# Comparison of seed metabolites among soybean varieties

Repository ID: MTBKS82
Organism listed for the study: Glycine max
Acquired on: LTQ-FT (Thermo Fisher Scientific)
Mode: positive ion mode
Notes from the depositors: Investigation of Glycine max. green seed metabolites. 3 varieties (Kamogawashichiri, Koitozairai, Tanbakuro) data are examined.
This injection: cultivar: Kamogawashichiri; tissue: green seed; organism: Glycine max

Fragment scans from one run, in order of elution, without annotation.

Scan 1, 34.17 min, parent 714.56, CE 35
    534.43   17
    573.44   8
    696.40   100

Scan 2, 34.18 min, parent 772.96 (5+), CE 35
    753.64   5
    929.64   12
    930.46   8
    937.81   6
    941.18   10
    941.87   100

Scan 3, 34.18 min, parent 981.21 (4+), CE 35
    934.03   100
    934.91   37
    944.77   25
    948.76   22
    951.17   26
    955.12   25
    956.48   41
    957.49   22
    962.10   39
    1154.76   23
    1201.03   24
    1201.95   22
    1206.69   52
    1207.58   23
    1215.62   77
    1216.25   75
    1217.02   64
    1224.94   24
    1259.66   27
    1267.86   25
    1273.75   30
    1274.52   75

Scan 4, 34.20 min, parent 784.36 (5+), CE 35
    765.00   9
    943.74   11
    944.43   8
    951.91   6
    956.14   100

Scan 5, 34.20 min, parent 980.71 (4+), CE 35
    929.57   25
    930.55   16
    933.81   27
    934.52   76
    950.84   20
    951.71   18
    955.21   15
    955.91   27
    957.47   16
    1154.06   18
    1200.67   14
    1206.91   32
    1207.67   20
    1209.97   16
    1213.03   16
    1215.99   100
    1216.90   79
    1224.99   16
    1258.69   17
    1264.54   16
    1268.10   25
    1274.45   93

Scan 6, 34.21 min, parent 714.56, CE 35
    534.41   15
    573.48   9
    696.36   100

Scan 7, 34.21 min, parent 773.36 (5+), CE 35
    753.65   9
    905.00   6
    929.94   21
    934.78   5
    938.02   10
    941.21   13
    941.98   100

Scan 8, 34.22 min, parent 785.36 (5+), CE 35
    765.20   9
    919.08   5
    938.20   4
    943.98   24
    948.89   8
    951.55   5
    952.61   6
    955.86   100
    956.61   48

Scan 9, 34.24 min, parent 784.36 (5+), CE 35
    765.11   11
    912.52   4
    919.09   6
    938.31   5
    944.20   28
    948.93   4
    951.66   11
    952.63   10
    955.92   100
    956.71   51

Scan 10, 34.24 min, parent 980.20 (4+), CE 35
    929.73   15
    930.48   16
    934.01   57
    935.08   28
    948.98   13
    950.61   19
    951.54   20
    955.96   34
    1154.24   25
    1183.24   13
    1201.94   20
    1206.77   32
    1207.57   19
    1210.42   12
    1215.91   100
    1216.81   51
    1224.90   12
    1257.91   14
    1268.93   12
    1273.99   46
    1274.74   52
    1275.44   11

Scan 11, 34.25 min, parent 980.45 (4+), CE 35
    922.73   40
    929.59   36
    934.08   90
    944.21   23
    955.10   32
    956.15   64
    957.09   29
    961.62   18
    1133.37   19
    1153.85   26
    1154.90   23
    1201.59   25
    1206.90   79
    1209.88   31
    1211.67   22
    1215.91   100
    1216.72   90
    1256.11   18
    1265.21   23
    1268.30   35
    1273.75   59
    1274.64   45

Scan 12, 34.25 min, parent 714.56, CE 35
    534.42   16
    573.52   8
    696.35   100

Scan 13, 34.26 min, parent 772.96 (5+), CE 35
    753.76   7
    904.97   5
    923.99   5
    929.82   22
    938.01   7
    941.30   18
    941.98   100

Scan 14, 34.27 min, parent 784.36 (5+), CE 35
    765.22   10
    938.16   5
    943.82   14
    944.51   11
    951.54   5
    952.28   5
    953.02   4
    955.43   11
    956.23   100

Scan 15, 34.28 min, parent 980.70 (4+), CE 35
    927.03   18
    929.52   14
    930.17   15
    934.22   72
    944.13   18
    951.17   20
    955.87   47
    957.06   33
    1133.97   15
    1154.02   18
    1181.16   15
    1183.05   17
    1206.55   26
    1207.41   26
    1209.92   18
    1211.94   17
    1215.86   100
    1216.82   80
    1268.43   28
    1269.61   16
    1273.74   30
    1274.46   71

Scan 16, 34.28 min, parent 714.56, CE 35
    534.43   19
    573.54   9
    696.38   100

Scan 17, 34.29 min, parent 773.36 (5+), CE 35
    753.82   5
    929.92   18
    941.89   100

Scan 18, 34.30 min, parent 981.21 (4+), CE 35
    927.11   18
    929.39   25
    930.19   30
    933.98   41
    934.65   64
    950.92   44
    951.92   29
    956.14   49
    957.34   38
    1200.73   19
    1206.44   27
    1207.33   25
    1210.25   32
    1212.28   18
    1215.66   24
    1216.34   100
    1216.99   38
    1259.79   22
    1268.78   34
    1273.96   90
    1274.71   26
    1275.54   22

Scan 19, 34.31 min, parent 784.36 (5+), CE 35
    765.08   10
    919.19   5
    943.94   17
    944.85   5
    948.74   5
    951.57   6
    952.47   6
    955.44   11
    956.30   100

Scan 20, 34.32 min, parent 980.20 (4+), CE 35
    933.69   18
    934.39   74
    944.46   14
    949.22   14
    952.43   19
    955.94   29
    965.19   19
    1154.21   29
    1155.08   13
    1206.70   19
    1211.52   22
    1212.42   23
    1215.51   23
    1216.51   100
    1217.52   14
    1225.20   13
    1241.36   12
    1258.12   12
    1267.92   14
    1274.09   74
    1275.14   28
    1275.93   13

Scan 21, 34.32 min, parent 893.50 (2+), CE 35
    405.51   23
    423.40   80
    441.42   26
    566.97   38
    581.43   86
    584.80   17
    585.41   14
    599.21   34
    617.18   47
    664.29   21
    673.13   8
    724.65   20
    725.27   77
    743.00   69
    743.91   15
    752.12   27
    761.09   100
    762.01   10
    818.17   19
    827.03   32
    827.75   15
    1025.13   17

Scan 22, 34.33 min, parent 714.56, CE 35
    534.39   16
    573.50   8
    696.38   100

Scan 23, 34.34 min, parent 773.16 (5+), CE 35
    753.58   6
    929.52   11
    930.26   14
    937.09   4
    938.12   5
    941.19   9
    942.05   100

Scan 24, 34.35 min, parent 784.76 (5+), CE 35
    764.70   4
    765.35   6
    943.80   14
    944.53   14
    951.42   4
    952.34   7
    955.56   22
    956.23   100

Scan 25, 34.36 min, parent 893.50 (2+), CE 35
    405.40   30
    423.47   92
    441.15   21
    549.06   13
    566.96   47
    581.34   93
    585.06   45
    599.23   72
    616.64   9
    617.25   55
    673.45   10
    725.09   96
    726.32   8
    730.18   8
    741.96   11
    743.00   100
    744.12   8
    752.28   46
    760.73   68
    761.41   93
    818.28   11
    827.29   56

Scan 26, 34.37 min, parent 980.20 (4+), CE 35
    929.86   35
    933.42   24
    934.56   68
    951.24   28
    955.89   47
    962.00   18
    1153.74   17
    1154.45   27
    1183.04   17
    1201.23   20
    1206.56   43
    1207.47   19
    1210.90   18
    1212.19   25
    1215.66   40
    1216.27   100
    1217.02   34
    1258.03   30
    1268.66   21
    1273.89   65
    1274.76   53
    1275.62   20

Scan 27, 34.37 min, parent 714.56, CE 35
    534.39   18
    573.51   9
    696.37   100

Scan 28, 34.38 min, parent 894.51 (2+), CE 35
    405.44   11
    423.34   42
    424.34   13
    567.07   39
    581.33   42
    582.36   12
    584.88   24
    599.26   21
    617.10   19
    664.82   11
    673.37   27
    725.09   56
    726.17   17
    743.11   95
    744.23   14
    752.33   70
    760.64   21
    761.25   100
    762.05   43
    818.27   19
    827.10   36
    827.79   10

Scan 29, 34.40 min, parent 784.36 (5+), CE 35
    759.27   4
    764.99   13
    765.69   4
    919.23   5
    931.04   4
    937.94   5
    943.56   5
    944.18   28
    948.72   4
    949.61   4
    951.54   5
    952.62   12
    955.79   100
    956.51   79

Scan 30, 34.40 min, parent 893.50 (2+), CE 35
    295.20   9
    405.32   17
    423.35   77
    441.22   24
    567.05   52
    581.36   85
    585.01   43
    599.15   71
    617.18   47
    664.25   23
    673.25   26
    725.13   93
    726.22   11
    742.33   10
    743.18   81
    752.17   27
    760.94   100
    818.35   12
    826.77   25
    827.76   18
    980.96   9
    1025.20   11

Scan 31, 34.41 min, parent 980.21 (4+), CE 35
    919.01   17
    927.02   18
    929.92   30
    934.11   78
    934.91   28
    951.15   16
    952.08   34
    956.11   64
    957.24   27
    962.00   23
    1153.83   22
    1154.64   31
    1182.91   21
    1192.54   20
    1207.12   50
    1215.69   100
    1216.55   100
    1217.49   24
    1259.39   20
    1267.96   21
    1273.74   16
    1274.56   87

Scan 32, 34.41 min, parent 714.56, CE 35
    534.34   15
    573.51   8
    696.38   100

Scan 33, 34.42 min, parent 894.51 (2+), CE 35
    405.38   14
    423.42   47
    566.87   39
    581.33   68
    585.09   26
    599.02   23
    617.14   28
    664.23   22
    673.25   19
    673.88   18
    725.07   74
    726.21   17
    742.95   93
    743.93   35
    752.18   51
    752.87   28
    760.50   27
    761.19   100
    761.86   62
    818.19   16
    827.00   28
    827.85   23

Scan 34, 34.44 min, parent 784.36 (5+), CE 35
    764.88   10
    765.70   5
    919.15   5
    931.09   4
    938.35   7
    944.02   39
    944.90   11
    948.81   8
    951.54   4
    952.33   9
    953.00   7
    955.76   100
    956.42   97

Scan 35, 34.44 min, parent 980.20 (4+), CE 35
    930.01   33
    934.01   50
    934.87   32
    945.15   18
    950.79   23
    952.04   37
    956.04   65
    1154.24   29
    1201.14   23
    1206.40   42
    1207.15   30
    1210.52   25
    1211.77   23
    1215.69   35
    1216.29   100
    1217.07   82
    1224.50   19
    1248.62   23
    1259.25   20
    1268.98   27
    1274.25   97
    1275.20   31

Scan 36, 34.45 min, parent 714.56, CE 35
    534.43   17
    573.53   9
    696.36   100

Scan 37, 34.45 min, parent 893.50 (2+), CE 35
    365.27   18
    405.51   30
    423.36   100
    441.37   17
    566.97   36
    581.42   76
    582.37   15
    585.13   43
    598.65   18
    599.31   47
    617.22   23
    618.06   15
    664.40   23
    673.31   24
    724.91   77
    742.72   84
    752.24   52
    760.51   34
    761.27   41
    818.30   43
    826.46   17
    827.40   61

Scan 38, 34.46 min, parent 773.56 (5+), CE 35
    754.01   6
    929.39   6
    930.14   16
    938.18   4
    941.19   6
    941.88   100

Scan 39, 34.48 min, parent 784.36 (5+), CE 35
    759.69   4
    765.13   7
    919.10   4
    931.10   4
    943.62   11
    944.27   25
    945.18   4
    948.78   9
    949.58   6
    951.59   7
    952.48   11
    955.69   89
    956.46   100

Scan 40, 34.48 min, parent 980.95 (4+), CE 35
    927.15   22
    929.90   24
    934.37   100
    951.00   21
    952.21   21
    955.66   35
    956.49   27
    957.70   14
    1154.52   18
    1201.21   12
    1206.34   26
    1207.28   26
    1215.80   64
    1216.46   59
    1217.19   35
    1225.31   17
    1258.37   15
    1264.82   13
    1268.15   16
    1269.04   17
    1274.27   88
    1275.10   15

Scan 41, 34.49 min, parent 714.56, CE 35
    534.43   19
    573.45   9
    696.40   100

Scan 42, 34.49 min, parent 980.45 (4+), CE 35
    922.81   31
    934.19   57
    934.99   32
    951.56   26
    955.92   31
    956.70   18
    957.64   17
    961.92   23
    1153.79   20
    1182.56   18
    1200.89   19
    1206.08   35
    1207.14   32
    1212.40   19
    1215.88   100
    1216.73   67
    1217.36   33
    1252.41   18
    1264.81   17
    1268.58   18
    1274.28   89
    1275.12   23

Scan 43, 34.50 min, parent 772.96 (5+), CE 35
    753.59   6
    904.90   6
    929.65   23
    934.50   6
    938.24   7
    941.11   14
    941.85   100

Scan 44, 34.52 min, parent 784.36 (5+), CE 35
    764.99   11
    943.74   9
    944.42   15
    951.47   5
    952.66   5
    955.95   100
    956.79   27

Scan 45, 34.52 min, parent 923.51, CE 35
    365.47   7
    405.48   21
    423.32   100
    441.26   5
    549.25   6
    566.92   49
    581.30   75
    585.01   5
    599.39   21
    725.17   60
    742.48   4
    743.10   12

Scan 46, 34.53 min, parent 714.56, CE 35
    534.39   16
    573.47   9
    696.39   100

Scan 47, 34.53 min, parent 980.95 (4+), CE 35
    929.73   39
    933.75   23
    934.37   100
    943.81   24
    951.66   47
    955.31   26
    956.03   62
    957.97   15
    962.04   21
    1153.92   19
    1182.97   23
    1201.36   23
    1206.38   25
    1207.19   48
    1210.04   21
    1215.92   85
    1216.64   67
    1258.77   25
    1268.61   26
    1273.76   49
    1274.39   27
    1275.04   42

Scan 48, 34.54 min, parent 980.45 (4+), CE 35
    929.47   25
    934.36   96
    937.23   19
    948.77   26
    951.11   17
    952.18   26
    955.31   19
    956.06   32
    957.01   21
    961.77   21
    962.45   21
    1154.57   27
    1182.95   21
    1202.34   17
    1206.45   18
    1207.37   21
    1212.02   30
    1215.97   100
    1216.85   82
    1268.03   18
    1274.09   48
    1274.86   42

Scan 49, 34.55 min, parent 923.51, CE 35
    365.32   7
    405.33   27
    423.37   100
    424.37   4
    441.34   6
    549.16   8
    567.03   38
    581.34   64
    585.02   4
    599.27   17
    725.16   48
    742.62   4
    743.24   12

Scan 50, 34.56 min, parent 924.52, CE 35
    365.45   7
    405.34   29
    406.38   8
    423.33   100
    424.40   32
    441.36   10
    549.05   8
    567.01   54
    568.07   16
    580.76   8
    581.38   81
    582.37   23
    584.99   6
    599.27   25
    600.32   7
    725.08   74
    726.22   31
    743.11   22
    744.25   8

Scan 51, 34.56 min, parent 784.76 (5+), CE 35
    765.29   9
    943.96   18
    944.81   4
    949.11   4
    952.18   8
    955.42   12
    956.24   100

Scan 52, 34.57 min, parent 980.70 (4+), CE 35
    927.58   18
    929.57   44
    930.27   23
    934.22   45
    935.19   18
    948.49   15
    956.03   51
    957.99   18
    1134.50   16
    1153.77   15
    1154.55   30
    1183.48   27
    1192.53   16
    1202.17   19
    1206.33   31
    1207.17   36
    1215.76   100
    1216.68   37
    1217.48   21
    1273.78   20
    1274.48   62
    1275.75   18

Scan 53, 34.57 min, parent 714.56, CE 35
    534.38   16
    573.49   11
    696.41   100

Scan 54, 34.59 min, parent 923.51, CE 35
    365.39   6
    405.36   31
    423.39   100
    441.38   6
    549.26   6
    566.93   52
    581.30   81
    585.06   5
    599.33   20
    725.15   76
    743.03   16

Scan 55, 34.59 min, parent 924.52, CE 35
    365.50   4
    405.39   22
    406.52   9
    423.34   100
    424.38   27
    441.37   7
    549.10   6
    566.99   48
    568.04   15
    581.36   83
    582.45   27
    584.84   7
    586.02   4
    599.32   23
    600.21   5
    725.15   75
    726.27   21
    742.99   21

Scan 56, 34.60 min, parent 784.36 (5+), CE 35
    764.93   15
    919.01   5
    943.62   11
    944.25   21
    945.09   6
    951.88   6
    952.65   6
    955.58   43
    956.27   100
    957.20   6

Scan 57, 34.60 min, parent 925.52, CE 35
    365.52   9
    405.36   24
    406.42   7
    423.36   100
    424.38   31
    425.37   5
    441.19   8
    549.12   7
    566.45   8
    567.11   40
    568.08   19
    581.37   70
    582.40   30
    583.47   5
    584.94   8
    599.29   19
    600.26   7
    725.08   64
    726.13   38
    727.18   5
    742.98   20
    744.02   9

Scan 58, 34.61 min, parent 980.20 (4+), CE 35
    929.52   31
    934.21   100
    935.06   20
    951.04   20
    955.79   41
    956.54   26
    957.57   21
    962.06   14
    965.40   22
    1154.52   24
    1183.07   21
    1206.19   19
    1206.98   50
    1211.63   16
    1215.79   70
    1216.72   92
    1248.60   13
    1268.08   26
    1268.90   14
    1273.86   50
    1274.53   43
    1275.16   17

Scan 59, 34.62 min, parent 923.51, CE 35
    365.40   10
    405.35   28
    423.29   100
    424.39   6
    441.32   8
    549.20   9
    566.99   43
    581.32   86
    582.34   7
    584.99   6
    599.32   23
    725.05   71
    743.11   19

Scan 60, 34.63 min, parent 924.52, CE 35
    365.39   5
    405.41   24
    406.51   5
    423.35   100
    424.39   24
    441.29   7
    549.05   8
    567.05   50
    568.03   15
    581.38   82
    582.43   28
    585.05   6
    599.26   20
    600.41   6
    725.09   72
    726.16   24
    743.07   12

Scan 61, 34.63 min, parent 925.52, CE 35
    365.34   7
    405.36   25
    406.35   8
    423.38   100
    424.32   37
    441.19   7
    549.11   7
    566.98   48
    568.08   14
    581.34   71
    582.45   27
    583.43   7
    584.93   5
    599.31   20
    600.31   6
    725.11   66
    726.25   28
    743.11   16
    744.07   8

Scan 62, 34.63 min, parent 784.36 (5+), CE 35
    764.99   19
    919.12   5
    938.30   8
    943.66   13
    944.32   21
    948.78   6
    951.15   5
    951.91   9
    952.61   12
    955.86   100
    956.55   77
    957.60   5

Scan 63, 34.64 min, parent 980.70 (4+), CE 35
    922.82   14
    929.79   17
    934.11   100
    935.08   21
    948.84   25
    952.37   20
    955.65   30
    956.51   16
    957.38   21
    961.85   14
    1154.08   28
    1201.27   17
    1206.48   26
    1207.34   15
    1212.17   20
    1215.47   27
    1216.33   81
    1217.20   30
    1226.05   15
    1268.50   29
    1273.99   37
    1274.87   41
